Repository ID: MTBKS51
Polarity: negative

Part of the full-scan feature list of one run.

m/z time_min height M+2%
517.131 5.70 6.1e0 -
427.162 5.71 2.9e1 -
561.322 5.71 9.1e0 -
543.169 5.72 4.0e1 -
521.337 5.72 2.9e1 -
678.137 5.72 2.0e1 -
674.216 5.72 6.1e0 -
723.381 5.72 5.1e0 -
492.103 5.72 4.4e1 -
699.097 5.72 6.1e0 -
875.259 5.72 6.1e0 -
577.151 5.73 2.6e1 -
100.932 5.73 1.2e1 -
588.178 5.73 9.1e0 -
788.256 5.73 6.1e0 -
690.083 5.74 2.5e1 -
462.086 5.74 1.3e1 -
808.056 5.74 9.1e0 -
677.135 5.75 3.4e1 -
692.094 5.76 3.3e1 -
726.071 5.76 2.3e1 -
717.096 5.76 2.2e1 -
1237.300 5.76 1.9e1 -
601.264 5.76 1.5e1 -
224.062 5.76 1.5e1 -
133.015 5.76 1.3e1 -
791.026 5.76 9.1e0 -
523.361 5.76 9.1e0 -
842.994 5.76 6.1e0 -
735.106 5.77 1.5e1 -
787.237 5.77 1.4e1 -
801.262 5.77 1.0e1 -
577.325 5.77 8.1e0 -
519.332 5.77 7.9e0 -
115.923 5.78 1.8e1 -
146.943 5.79 1.1e1 -
224.065 5.79 8.9e0 -
707.145 5.80 1.6e1 -
779.320 5.80 1.6e1 -
781.310 5.80 3.0e0 -
150.910 5.81 4.1e0 -
183.015 5.82 1.6e1 -
683.204 5.83 9.1e0 -
523.353 5.83 2.3e1 -
478.099 5.83 6.1e0 -
821.286 5.84 5.9e0 -
100.935 5.85 1.1e1 -
563.026 5.85 1.0e1 -
372.045 5.85 6.5e0 -
218.867 5.87 7.1e0 -
521.325 5.88 3.7e1 -
577.306 5.88 7.1e0 -
129.869 5.88 5.1e0 -
118.923 5.88 3.0e0 -
125.876 5.89 1.2e1 -
171.874 5.89 4.1e0 -
567.334 5.91 5.1e0 -
178.980 5.92 8.1e0 -
127.872 5.92 6.4e0 -
190.925 5.93 7.1e0 -
521.336 5.94 3.9e1 -
206.974 5.94 1.7e1 -
852.336 5.94 1.4e1 -
678.129 5.94 1.2e1 -
100.935 5.96 1.0e1 -
133.013 5.96 9.1e0 -
593.173 5.97 2.1e1 -
127.878 5.97 5.1e0 -
223.066 5.98 1.3e1 -
975.212 5.99 3.9e1 -
496.100 5.99 3.6e1 -
115.921 5.99 2.7e1 -
993.181 5.99 2.0e1 -
532.033 6.00 3.8e1 -
578.031 6.00 3.5e1 -
1009.156 6.00 2.8e1 -
534.037 6.00 2.7e1 -
474.101 6.00 1.7e1 -
617.035 6.00 7.1e0 -
969.230 6.00 3.1e1 -
571.034 6.00 3.0e1 -
548.045 6.00 2.3e1 -
152.896 6.00 2.1e1 -
730.060 6.00 1.2e1 -
1025.143 6.01 1.0e1 -
572.039 6.02 2.2e1 -
430.118 6.02 1.8e1 -
429.110 6.02 9.1e0 -
635.012 6.02 8.1e0 -
573.035 6.03 2.7e1 -
678.142 6.03 1.2e1 -
1024.142 6.03 8.1e0 -
546.071 6.04 3.2e1 -
563.019 6.04 1.2e1 -
587.033 6.05 1.4e1 -
805.314 6.05 1.2e1 -
478.287 6.06 1.6e1 -
1084.429 6.06 4.1e0 -
263.148 6.07 1.6e1 -
206.974 6.09 1.5e1 -
100.931 6.09 9.7e0 -
593.185 6.10 2.5e1 -
123.903 6.11 7.1e0 -
447.107 6.11 4.1e0 -
523.122 6.11 2.1e1 -
103.922 6.11 1.4e1 -
114.938 6.13 1.2e1 -
145.929 6.13 9.1e0 -
217.864 6.13 6.1e0 -
899.345 6.14 3.5e0 -
519.315 6.15 2.7e1 -
789.251 6.15 1.4e1 -
521.330 6.16 2.9e1 -
183.015 6.16 1.6e1 -
146.937 6.16 1.3e1 -
100.935 6.16 1.2e1 -
690.089 6.16 2.7e1 -
787.249 6.17 1.2e1 -
125.871 6.17 9.3e0 -
127.870 6.18 1.0e1 -
134.994 6.18 7.2e0 -
115.000 6.18 3.0e0 -
613.142 6.19 8.1e0 -
174.871 6.20 7.1e0 -
563.332 6.20 6.3e0 -
190.931 6.20 6.1e0 -
262.865 6.21 6.1e0 -
206.973 6.22 1.9e1 -
146.941 6.22 1.3e1 -
945.235 6.22 6.1e0 -
523.347 6.22 1.5e1 -
112.987 6.22 1.0e1 -
521.337 6.24 2.0e1 -
575.129 6.24 9.1e0 -
173.877 6.24 7.1e0 -
494.095 6.25 1.3e1 -
134.990 6.25 1.1e1 -
145.931 6.26 1.5e1 -
102.949 6.27 2.8e1 -
593.182 6.27 3.7e1 -
117.930 6.27 1.5e1 -
690.092 6.28 2.3e1 -
779.301 6.28 3.0e0 -
959.297 6.29 7.1e0 -
144.922 6.31 1.3e1 -
803.319 6.31 8.1e0 -
113.027 6.31 3.0e0 -
102.951 6.32 2.6e1 -
206.973 6.32 1.6e1 -
146.945 6.32 1.2e1 -
101.935 6.33 5.1e0 -
103.918 6.33 9.4e0 -
736.093 6.33 8.1e0 -
367.089 6.33 6.1e0 -
160.851 6.34 6.1e0 -
179.111 6.35 3.2e1 -
115.003 6.35 6.2e0 -
611.151 6.35 4.1e0 -
708.144 6.36 9.1e0 -
103.922 6.37 1.5e1 -
133.017 6.37 1.3e1 -
439.037 6.38 1.8e1 -
677.136 6.38 1.6e1 -
595.117 6.38 7.1e0 -
723.384 6.38 4.1e0 -
179.107 6.39 3.3e1 -
135.120 6.39 9.9e0 -
162.979 6.40 1.2e1 -
146.940 6.41 1.8e1 -
183.013 6.41 1.1e1 -
162.983 6.42 1.0e1 -
207.832 6.42 5.1e0 -
439.026 6.43 1.3e1 -
114.935 6.43 8.1e0 -
162.842 6.43 5.1e0 -
605.341 6.44 1.3e1 -
145.925 6.44 8.1e0 -
173.873 6.47 1.4e1 -
160.845 6.47 1.1e1 -
178.983 6.48 1.2e1 -
479.114 6.48 8.1e0 -
624.205 6.49 1.0e1 -
134.992 6.49 1.4e1 -
144.931 6.49 1.1e1 -
174.875 6.49 7.1e0 -
134.898 6.50 9.5e0 -
128.929 6.50 5.1e0 -
183.018 6.51 1.7e1 -
478.118 6.52 3.7e1 -
127.875 6.54 1.1e1 -
123.910 6.55 1.1e1 -
827.314 6.55 1.0e1 -
144.924 6.55 1.0e1 -
117.930 6.56 2.3e1 -
561.341 6.57 1.0e1 -
471.186 6.58 1.7e1 -
174.880 6.59 1.1e1 -
125.874 6.60 2.3e1 -
603.348 6.60 1.7e1 -
162.982 6.60 1.2e1 -
160.846 6.60 6.9e0 -
229.020 6.60 4.1e0 -
178.979 6.62 1.3e1 -
141.870 6.63 4.1e0 -
115.919 6.64 2.5e1 -
828.275 6.64 9.1e0 -
136.897 6.64 5.1e0 -
135.115 6.64 4.1e0 -
101.940 6.65 1.0e1 -
134.985 6.66 1.4e1 -
127.869 6.66 1.8e1 -
103.924 6.66 1.2e1 -
143.865 6.66 4.1e0 -
562.339 6.67 3.0e0 -
122.889 6.68 3.0e0 -
603.338 6.69 1.9e1 -
829.281 6.70 6.1e0 -
103.919 6.71 1.3e1 -
534.082 6.71 1.3e1 -
178.983 6.71 1.2e1 -
262.860 6.71 7.1e0 -
123.898 6.71 6.1e0 -
173.926 6.72 3.0e0 -
183.017 6.73 1.5e1 -
125.931 6.73 6.1e0 -
604.310 6.73 5.1e0 -
150.919 6.73 4.1e0 -
164.832 6.73 4.1e0 -
133.010 6.74 5.6e0 -
506.094 6.75 1.3e1 -
492.105 6.76 6.1e0 -
162.892 6.76 4.1e0 -
129.876 6.76 3.0e0 -
189.860 6.78 3.0e0 -
100.935 6.80 1.8e1 -
534.064 6.80 1.5e1 -
134.986 6.80 8.1e0 -
444.137 6.81 3.3e1 -
145.929 6.81 1.0e1 -
118.928 6.81 7.1e0 -
125.874 6.82 1.9e1 -
174.876 6.82 1.2e1 -
137.012 6.83 3.4e1 -
100.931 6.84 1.8e1 -
678.134 6.85 6.1e0 -
160.839 6.86 6.1e0 -
479.250 6.88 7.1e0 -
134.992 6.89 1.4e1 -
104.929 6.89 5.6e0 -
144.927 6.90 1.1e1 -
146.937 6.91 1.0e1 -
112.989 6.91 1.0e1 -
141.868 6.92 1.0e1 -
137.009 6.93 4.1e1 -
125.872 6.93 2.3e1 -
118.990 6.93 8.7e0 -
178.978 6.93 9.1e0 -
127.868 6.94 1.4e1 -
563.336 6.95 7.1e0 -
117.930 6.96 2.0e1 -
183.012 6.96 1.8e1 -
103.922 6.98 1.7e1 -
102.948 6.98 2.5e1 -
114.937 6.99 1.3e1 -
153.872 7.00 5.1e0 -
100.933 7.01 1.6e1 -
162.983 7.01 1.4e1 -
225.888 7.01 5.1e0 -
115.920 7.04 2.8e1 -
160.849 7.04 8.8e0 -
603.328 7.04 6.8e0 -
190.867 7.04 3.0e0 -
206.972 7.05 2.5e1 -
117.923 7.05 1.6e1 -
217.863 7.06 9.1e0 -
152.899 7.07 5.1e0 -
103.917 7.08 1.1e1 -
145.931 7.08 1.1e1 -
151.882 7.08 5.1e0 -
146.939 7.09 1.6e1 -
112.986 7.10 9.1e0 -
173.871 7.12 1.2e1 -
547.346 7.12 7.1e0 -
137.012 7.14 3.6e1 -
103.922 7.15 1.0e1 -
183.018 7.15 1.4e1 -
178.980 7.15 9.1e0 -
125.875 7.16 2.4e1 -
144.922 7.16 1.1e1 -
122.894 7.16 8.0e0 -
117.932 7.17 1.7e1 -
218.873 7.18 1.0e1 -
262.856 7.19 9.1e0 -
135.906 7.19 6.1e0 -
118.996 7.20 1.1e1 -
159.867 7.20 7.1e0 -
141.867 7.21 8.1e0 -
112.984 7.21 7.1e0 -
100.932 7.22 1.9e1 -
117.925 7.23 1.7e1 -
174.876 7.23 1.4e1 -
217.875 7.23 8.1e0 -
603.341 7.23 6.0e0 -
128.935 7.24 5.1e0 -
173.874 7.26 1.2e1 -
195.914 7.27 4.1e0 -
489.265 7.28 6.1e0 -
183.020 7.29 1.5e1 -
119.000 7.29 6.1e0 -
105.937 7.29 2.0e0 -
134.889 7.30 9.2e0 -
242.179 7.31 3.0e1 -
170.878 7.31 4.1e0 -
114.936 7.32 1.2e1 -
129.866 7.32 6.0e0 -
169.885 7.33 5.1e0 -
217.869 7.34 9.4e0 -
134.987 7.37 1.7e1 -
118.994 7.37 7.1e0 -
207.835 7.40 7.1e0 -
677.133 7.42 9.1e0 -
103.920 7.42 1.4e1 -
144.920 7.42 1.3e1 -
178.980 7.43 1.2e1 -
100.936 7.44 2.1e1 -
173.875 7.44 1.1e1 -
112.985 7.45 7.1e0 -
183.014 7.46 1.6e1 -
162.984 7.47 1.3e1 -
102.949 7.48 2.8e1 -
114.936 7.48 1.2e1 -
262.857 7.48 8.1e0 -
242.180 7.48 2.3e1 -
178.841 7.48 3.0e0 -
145.930 7.49 1.2e1 -
217.859 7.49 8.1e0 -
178.866 7.49 5.1e0 -
176.850 7.49 5.1e0 -
178.974 7.51 1.1e1 -
476.098 7.51 1.1e1 -
118.990 7.52 1.0e1 -
127.870 7.53 1.6e1 -
218.872 7.54 1.0e1 -
134.892 7.54 9.5e0 -
143.114 7.54 7.1e0 -
125.877 7.55 2.4e1 -
173.864 7.55 1.0e1 -
155.872 7.55 3.7e0 -
162.982 7.56 1.2e1 -
118.931 7.56 9.1e0 -
141.867 7.57 7.1e0 -
125.924 7.58 7.9e0 -
135.905 7.58 7.1e0 -
100.933 7.59 2.1e1 -
206.973 7.59 1.8e1 -
168.838 7.60 5.1e0 -
102.951 7.61 2.6e1 -
157.869 7.62 5.1e0 -
215.877 7.64 8.6e0 -
143.106 7.64 1.3e1 -
173.873 7.64 1.2e1 -
100.929 7.65 1.7e1 -
577.069 7.65 5.1e0 -
141.866 7.66 7.8e0 -
137.009 7.67 3.8e1 -
679.388 7.67 3.0e0 -
171.901 7.68 6.8e0 -
118.933 7.69 9.6e0 -
123.907 7.69 7.1e0 -
168.842 7.69 6.1e0 -
548.093 7.69 5.4e0 -
162.932 7.69 4.1e0 -
102.947 7.70 2.6e1 -
154.944 7.70 3.0e0 -
577.086 7.71 6.9e0 -
205.838 7.71 6.1e0 -
170.835 7.72 5.1e0 -
235.926 7.73 5.1e0 -
122.892 7.74 7.1e0 -
135.898 7.74 5.1e0 -
187.856 7.75 8.1e0 -
151.885 7.75 6.1e0 -
117.928 7.75 1.8e1 -
178.973 7.75 8.7e0 -
134.985 7.76 1.1e1 -
352.850 7.76 6.1e0 -
125.934 7.77 8.7e0 -
114.938 7.78 1.6e1 -
103.923 7.79 1.8e1 -
162.986 7.79 1.3e1 -
205.839 7.79 5.3e0 -
170.834 7.81 1.0e1 -
123.900 7.81 6.4e0 -
127.944 7.81 5.1e0 -
183.015 7.81 1.2e1 -
162.899 7.81 4.1e0 -
125.877 7.82 3.1e1 -
119.000 7.84 5.1e0 -
552.073 7.85 6.1e0 -
135.903 7.86 1.1e1 -
